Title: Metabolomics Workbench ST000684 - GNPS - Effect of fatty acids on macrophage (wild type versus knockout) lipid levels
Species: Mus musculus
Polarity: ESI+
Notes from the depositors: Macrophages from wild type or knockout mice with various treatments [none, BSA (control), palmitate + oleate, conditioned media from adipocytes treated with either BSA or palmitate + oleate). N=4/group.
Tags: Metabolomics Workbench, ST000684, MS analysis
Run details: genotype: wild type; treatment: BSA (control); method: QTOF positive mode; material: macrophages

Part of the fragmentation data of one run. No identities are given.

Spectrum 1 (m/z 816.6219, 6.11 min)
strong (>30%): 758.570 627.531
medium (5-30%): 184.072
weak (<5%): 631.557

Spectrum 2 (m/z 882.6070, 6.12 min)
strong (>30%): 882.603
medium (5-30%): 782.568 184.072
weak (<5%): 865.572 864.633 822.552 758.575 605.539

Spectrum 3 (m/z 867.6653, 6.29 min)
strong (>30%): 809.589
medium (5-30%): 808.583 784.584 682.580 184.073

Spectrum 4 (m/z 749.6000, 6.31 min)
strong (>30%): 608.511 391.280 390.277 389.263 388.261 362.277 361.274 360.262 359.258 184.073

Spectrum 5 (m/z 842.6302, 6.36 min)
strong (>30%): 842.626 784.585
medium (5-30%): 657.570 184.073

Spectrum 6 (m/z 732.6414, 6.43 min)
strong (>30%): 184.073
medium (5-30%): 714.599 185.076
weak (<5%): 730.269 125.000

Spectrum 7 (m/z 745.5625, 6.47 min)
strong (>30%): 734.567 184.074
medium (5-30%): 735.572 697.478 604.530 185.077
weak (<5%): 573.487

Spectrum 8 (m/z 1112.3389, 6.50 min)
strong (>30%): 756.554 734.568
medium (5-30%): 757.551 735.570 184.073
weak (<5%): 748.606 697.485 573.483

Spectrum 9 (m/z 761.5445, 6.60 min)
strong (>30%): 185.075 184.073
medium (5-30%): 759.159 184.962 125.000
weak (<5%): 578.524 497.344 184.856 86.098

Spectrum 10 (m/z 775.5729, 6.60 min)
strong (>30%): 634.529 391.281 390.278 386.278 385.275
medium (5-30%): 757.542 509.283
weak (<5%): 633.527 508.287

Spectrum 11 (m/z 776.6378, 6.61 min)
strong (>30%): 635.534 391.279 390.274 387.279 386.278 385.274
medium (5-30%): 634.528 591.533 392.284 184.074

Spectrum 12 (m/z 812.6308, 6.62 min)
strong (>30%): 627.534 184.073
medium (5-30%): 725.533 341.304 186.078 185.076
weak (<5%): 810.001 724.523

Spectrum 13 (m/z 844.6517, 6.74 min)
strong (>30%): 786.601
medium (5-30%): 844.651 184.074
weak (<5%): 787.604

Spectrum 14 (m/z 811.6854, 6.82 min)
strong (>30%): 184.073
medium (5-30%): 185.076
weak (<5%): 809.015 125.000

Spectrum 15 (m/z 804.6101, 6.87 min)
strong (>30%): 804.613 746.605
medium (5-30%): 619.563 184.073
weak (<5%): 605.546

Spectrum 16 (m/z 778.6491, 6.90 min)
strong (>30%): 720.589 637.555
medium (5-30%): 415.311 414.309 413.302 388.295 366.266 365.261 364.261 184.072

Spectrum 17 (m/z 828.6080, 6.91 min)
strong (>30%): 828.618
medium (5-30%): 770.588 769.564 687.591 643.566 629.542 604.534 184.073
weak (<5%): 628.539 603.536

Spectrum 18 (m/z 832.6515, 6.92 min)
strong (>30%): 832.644 774.598
medium (5-30%): 604.532 184.072
weak (<5%): 747.607 745.562

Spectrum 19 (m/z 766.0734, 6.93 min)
strong (>30%): 625.539 388.291
medium (5-30%): 723.495 624.545 581.549 389.296 387.291 380.276 379.278 378.272

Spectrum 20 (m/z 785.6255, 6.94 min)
strong (>30%): 785.615
medium (5-30%): 184.074
weak (<5%): 768.564 726.487 644.576 644.536 627.537 600.503 185.076

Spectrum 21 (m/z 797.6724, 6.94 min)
strong (>30%): 656.560 184.073
medium (5-30%): 655.556 654.552 608.569 185.076

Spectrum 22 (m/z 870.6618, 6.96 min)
strong (>30%): 870.661 812.616
medium (5-30%): 184.073
weak (<5%): 685.603

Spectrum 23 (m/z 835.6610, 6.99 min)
strong (>30%): 835.649
medium (5-30%): 494.303 184.073
weak (<5%): 776.529 762.610 748.606 734.551 652.537 651.534 611.544

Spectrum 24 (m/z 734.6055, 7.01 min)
strong (>30%): 593.540 184.073
medium (5-30%): 592.539 591.536

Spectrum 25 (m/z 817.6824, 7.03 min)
strong (>30%): 759.634 632.570
medium (5-30%): 676.540 631.565 184.073
weak (<5%): 774.518 758.520 633.576

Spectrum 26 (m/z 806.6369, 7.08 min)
strong (>30%): 788.642 665.549
medium (5-30%): 626.587 264.270 184.074
weak (<5%): 608.572

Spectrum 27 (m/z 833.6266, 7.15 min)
strong (>30%): 774.577 650.583
medium (5-30%): 184.073

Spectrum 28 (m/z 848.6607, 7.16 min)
strong (>30%): 848.658 790.623
medium (5-30%): 789.621 184.073

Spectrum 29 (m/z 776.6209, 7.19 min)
strong (>30%): 635.539 392.293 385.274 184.073
medium (5-30%): 733.508 591.562 508.285
weak (<5%): 758.541 307.301

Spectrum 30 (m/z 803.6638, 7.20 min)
strong (>30%): 803.659
medium (5-30%): 579.535 184.073
weak (<5%): 785.651 662.563 418.310 415.323 390.272 386.275 385.272

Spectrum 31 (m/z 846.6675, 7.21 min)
strong (>30%): 788.616
medium (5-30%): 846.667 184.073

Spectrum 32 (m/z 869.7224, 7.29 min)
strong (>30%): 811.670 684.598
medium (5-30%): 184.073
weak (<5%): 683.595

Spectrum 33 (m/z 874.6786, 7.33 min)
strong (>30%): 874.677
medium (5-30%): 816.638 184.073
weak (<5%): 871.867 815.621

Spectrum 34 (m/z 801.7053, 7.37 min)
strong (>30%): 184.073
medium (5-30%): 783.662 186.078 185.076

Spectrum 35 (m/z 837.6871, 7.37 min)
strong (>30%): 837.679
medium (5-30%): 652.539 184.072
weak (<5%): 778.614 778.559 750.628 654.601 654.549 653.549 468.294

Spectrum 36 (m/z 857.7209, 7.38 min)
strong (>30%): 799.668
medium (5-30%): 857.730 184.074

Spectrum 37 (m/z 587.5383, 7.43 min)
strong (>30%): 587.546 552.501
medium (5-30%): 514.460 315.277 314.272 313.269 312.264
weak (<5%): 550.483 342.291 316.288

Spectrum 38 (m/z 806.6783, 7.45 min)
strong (>30%): 748.620
medium (5-30%): 665.584 417.338 415.310 414.309 184.073
weak (<5%): 413.305 393.294 390.275

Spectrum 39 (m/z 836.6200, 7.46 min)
strong (>30%): 651.533
medium (5-30%): 778.568 777.589 749.629 695.594 653.604 184.072
weak (<5%): 681.579

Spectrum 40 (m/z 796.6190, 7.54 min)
strong (>30%): 796.613 655.565
medium (5-30%): 737.536
weak (<5%): 778.654 616.605 613.544 591.567 184.072

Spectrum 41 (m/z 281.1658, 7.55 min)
strong (>30%): 151.028 150.026 149.024
medium (5-30%): 281.166 207.092 206.091
weak (<5%): 205.086 123.033 122.031 121.030

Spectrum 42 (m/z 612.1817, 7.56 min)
strong (>30%): 612.183 577.507
medium (5-30%): 357.068 356.075 355.066 339.279 338.279 315.281 314.278 313.271

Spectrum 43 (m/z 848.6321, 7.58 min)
strong (>30%): 790.637 707.596
medium (5-30%): 184.072

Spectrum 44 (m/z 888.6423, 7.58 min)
strong (>30%): 888.654
medium (5-30%): 788.697 788.659 787.702 787.661 184.073
weak (<5%): 829.548 705.578 704.550 267.257

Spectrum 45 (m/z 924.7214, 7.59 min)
strong (>30%): 866.665
medium (5-30%): 184.074

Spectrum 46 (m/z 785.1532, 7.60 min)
strong (>30%): 644.595 643.607 184.075
medium (5-30%): 643.586 391.321
weak (<5%): 767.675 395.299 123.091

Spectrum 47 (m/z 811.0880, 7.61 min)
strong (>30%): 787.675 752.584 751.576 627.588 184.074
medium (5-30%): 776.581 750.564 670.608 628.591 626.581

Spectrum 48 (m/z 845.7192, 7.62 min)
strong (>30%): 787.669
medium (5-30%): 845.719 184.073

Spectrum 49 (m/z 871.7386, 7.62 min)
strong (>30%): 813.684
medium (5-30%): 871.739 184.073
weak (<5%): 814.686

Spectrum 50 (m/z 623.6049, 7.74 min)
strong (>30%): 606.554 605.572 589.522 588.586 588.556 565.563 339.295 59.063
medium (5-30%): 325.274 325.261

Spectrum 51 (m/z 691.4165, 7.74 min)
strong (>30%): 691.421 413.266 301.142
weak (<5%): 576.505

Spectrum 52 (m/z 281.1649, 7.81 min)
strong (>30%): 151.028 150.026 149.023
medium (5-30%): 281.164 207.090 206.092
weak (<5%): 123.033 122.031

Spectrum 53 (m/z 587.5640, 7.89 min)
strong (>30%): 552.508 314.278 313.274
medium (5-30%): 570.516

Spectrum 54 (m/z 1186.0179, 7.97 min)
strong (>30%): 1186.024 617.512 591.498

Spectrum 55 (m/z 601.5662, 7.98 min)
strong (>30%): 601.561
medium (5-30%): 566.522 528.475
weak (<5%): 599.648 584.509 415.246 328.293 327.290 314.279 313.275

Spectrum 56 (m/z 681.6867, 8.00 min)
strong (>30%): 664.454
medium (5-30%): 608.397 552.330 496.267 495.265
weak (<5%): 607.384 440.205

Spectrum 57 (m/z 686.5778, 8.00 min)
strong (>30%): 686.577 391.284 341.304
medium (5-30%): 669.549 651.532 385.273 279.158 205.085 167.033 149.023

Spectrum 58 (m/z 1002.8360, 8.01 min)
strong (>30%): 984.732 944.723 623.511 612.571 391.278 282.278
medium (5-30%): 984.771 858.664 724.577 577.498

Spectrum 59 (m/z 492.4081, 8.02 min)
strong (>30%): 492.405 102.128
medium (5-30%): 475.316 475.293 419.241 363.177 307.112
weak (<5%): 411.097 363.201

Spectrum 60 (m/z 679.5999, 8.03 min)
strong (>30%): 679.606
medium (5-30%): 663.453 564.523 59.063
weak (<5%): 662.600 607.412 607.390 603.590 602.592 564.558

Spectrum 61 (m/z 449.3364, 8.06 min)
strong (>30%): 449.338 59.063
medium (5-30%): 419.341 419.327 410.332
weak (<5%): 429.331 419.838 419.799 410.835 164.972

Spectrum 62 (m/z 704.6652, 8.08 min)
strong (>30%): 704.669
medium (5-30%): 184.074 59.064
weak (<5%): 687.530 646.629 628.631 628.586 563.507 264.273 185.076

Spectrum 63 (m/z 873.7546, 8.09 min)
strong (>30%): 815.700
medium (5-30%): 873.754 184.073

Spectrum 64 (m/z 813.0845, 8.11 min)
strong (>30%): 628.542 184.073
medium (5-30%): 651.652 633.643 627.542 341.298
weak (<5%): 650.636 632.669 125.001

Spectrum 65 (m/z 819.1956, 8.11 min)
strong (>30%): 185.076 184.073
medium (5-30%): 816.706 815.700 186.078
weak (<5%): 801.697 763.633 187.081

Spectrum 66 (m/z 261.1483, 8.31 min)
strong (>30%): 160.039 159.997 159.031 98.974
medium (5-30%): 201.096 201.073 201.061 159.000 141.003 140.005

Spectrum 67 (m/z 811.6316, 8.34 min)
strong (>30%): 811.639 794.686 632.633
medium (5-30%): 650.647 614.617 264.268

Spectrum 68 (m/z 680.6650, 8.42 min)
strong (>30%): 680.666
medium (5-30%): 663.452 607.392 604.603 59.063
weak (<5%): 622.613 565.521 551.329 495.264 264.269

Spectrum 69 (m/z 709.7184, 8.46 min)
strong (>30%): 709.712
medium (5-30%): 622.609 604.603 551.507 88.112
weak (<5%): 670.619 632.633 611.541 264.268 59.063

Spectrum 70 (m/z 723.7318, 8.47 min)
strong (>30%): 723.731 663.453
medium (5-30%): 706.505 632.605 625.528 608.565 607.394 604.616 604.595 102.126

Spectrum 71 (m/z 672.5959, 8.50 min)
strong (>30%): 387.288
medium (5-30%): 655.571 574.489 552.504 268.301

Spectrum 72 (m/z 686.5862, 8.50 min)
strong (>30%): 686.589 391.283
medium (5-30%): 279.159 149.023
weak (<5%): 651.592 408.310 261.146 205.086 167.033

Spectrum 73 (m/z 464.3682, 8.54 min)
strong (>30%): 464.367 74.098
medium (5-30%): 447.115 343.028 149.025
weak (<5%): 447.401 429.221 175.071 171.143 88.115

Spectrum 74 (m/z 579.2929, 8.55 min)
strong (>30%): 301.142
medium (5-30%): 579.294

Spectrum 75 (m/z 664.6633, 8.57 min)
strong (>30%): 664.654 549.486
medium (5-30%): 646.646 629.542 608.393 552.337 496.267 264.270
weak (<5%): 647.458 59.063

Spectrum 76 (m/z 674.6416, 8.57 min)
strong (>30%): 674.636 656.633
medium (5-30%): 657.582 639.573 638.625 387.290 264.268
weak (<5%): 313.255 290.284 262.254

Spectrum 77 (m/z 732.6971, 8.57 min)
strong (>30%): 732.693 184.072
medium (5-30%): 697.624 645.633 617.547 547.323 59.064
weak (<5%): 656.624 617.573 591.531

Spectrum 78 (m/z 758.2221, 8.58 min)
strong (>30%): 758.223
medium (5-30%): 503.108 429.088 355.070 341.017 281.051
weak (<5%): 415.038 326.964 221.084 147.066

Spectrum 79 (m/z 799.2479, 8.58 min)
strong (>30%): 799.241
medium (5-30%): 392.284 391.283 59.063
weak (<5%): 650.616 636.601 619.618 522.452 184.073 149.025

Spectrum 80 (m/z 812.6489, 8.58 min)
strong (>30%): 812.661 627.533
medium (5-30%): 794.684 671.638 632.632 423.387 421.368 392.293 264.269
weak (<5%): 390.279

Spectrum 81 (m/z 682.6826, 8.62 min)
strong (>30%): 682.674 665.465
medium (5-30%): 665.640 658.620 629.571 619.631 609.397 567.562 567.514 59.062

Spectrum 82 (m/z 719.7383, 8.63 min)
strong (>30%): 719.734 618.618 604.538
medium (5-30%): 702.602 684.600 605.566 600.605 578.527 184.072 88.112

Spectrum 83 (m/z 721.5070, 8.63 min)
strong (>30%): 721.496
medium (5-30%): 606.550 59.063
weak (<5%): 645.636 644.634 623.511 580.534 451.219 184.071 86.073

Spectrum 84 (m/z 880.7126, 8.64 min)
strong (>30%): 845.719 739.660 721.591 589.483 551.502
medium (5-30%): 863.727 827.734 793.481 607.488 184.072

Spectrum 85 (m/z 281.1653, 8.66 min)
strong (>30%): 151.028 150.026 149.022
medium (5-30%): 281.166 207.093 206.087
weak (<5%): 205.085 123.033 121.031

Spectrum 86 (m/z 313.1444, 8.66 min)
strong (>30%): 313.143 149.023 91.055
medium (5-30%): 239.075 205.086
weak (<5%): 296.258 296.209 170.118 121.031

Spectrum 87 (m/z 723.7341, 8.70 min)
strong (>30%): 723.730 706.504 663.457
medium (5-30%): 636.622 625.511 618.608 607.391 495.267 88.112
weak (<5%): 579.343

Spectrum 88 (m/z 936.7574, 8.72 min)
strong (>30%): 936.745
medium (5-30%): 658.611
weak (<5%): 901.738 883.737 877.611 877.399 876.488 874.652 823.794 184.073

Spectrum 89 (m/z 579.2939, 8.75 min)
strong (>30%): 301.141
medium (5-30%): 579.292

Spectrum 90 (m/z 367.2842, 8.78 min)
strong (>30%): 89.116 88.113
weak (<5%): 322.308

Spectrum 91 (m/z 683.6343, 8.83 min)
strong (>30%): 666.463 665.685 665.660 647.641 578.533 578.514 410.328 384.315 264.264 59.062

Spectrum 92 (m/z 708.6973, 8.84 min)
strong (>30%): 708.695
medium (5-30%): 632.631 59.063
weak (<5%): 706.428 650.645 614.623 264.268

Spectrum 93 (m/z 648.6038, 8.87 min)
strong (>30%): 630.615 613.593
medium (5-30%): 631.614 550.478 298.274 280.322 280.264 264.268 263.236 262.251

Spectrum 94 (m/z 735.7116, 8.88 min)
strong (>30%): 735.719 634.644
medium (5-30%): 633.636 616.633 184.072 102.127 86.072
weak (<5%): 672.613 550.491 59.063

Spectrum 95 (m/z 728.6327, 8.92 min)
strong (>30%): 711.546 711.451 710.585 693.475 663.416 613.563 613.543 587.542 450.355 383.342

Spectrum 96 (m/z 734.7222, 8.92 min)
strong (>30%): 633.636 184.072
medium (5-30%): 716.712 676.627 647.647 635.646 634.655 609.264 549.480 59.062

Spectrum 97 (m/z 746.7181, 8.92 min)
strong (>30%): 605.548
medium (5-30%): 687.422 686.451 631.588 631.555 399.326 184.073 97.077
weak (<5%): 729.712 686.422

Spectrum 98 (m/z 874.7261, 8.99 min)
strong (>30%): 874.723
medium (5-30%): 184.073
weak (<5%): 871.926

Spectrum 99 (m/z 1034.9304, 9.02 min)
strong (>30%): 1034.937 627.533
weak (<5%): 976.766 628.537 408.284 341.308 310.310

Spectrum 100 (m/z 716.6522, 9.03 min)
strong (>30%): 716.652
medium (5-30%): 699.600 601.526
weak (<5%): 699.470 688.969 609.252 601.551 601.503 575.496 184.077
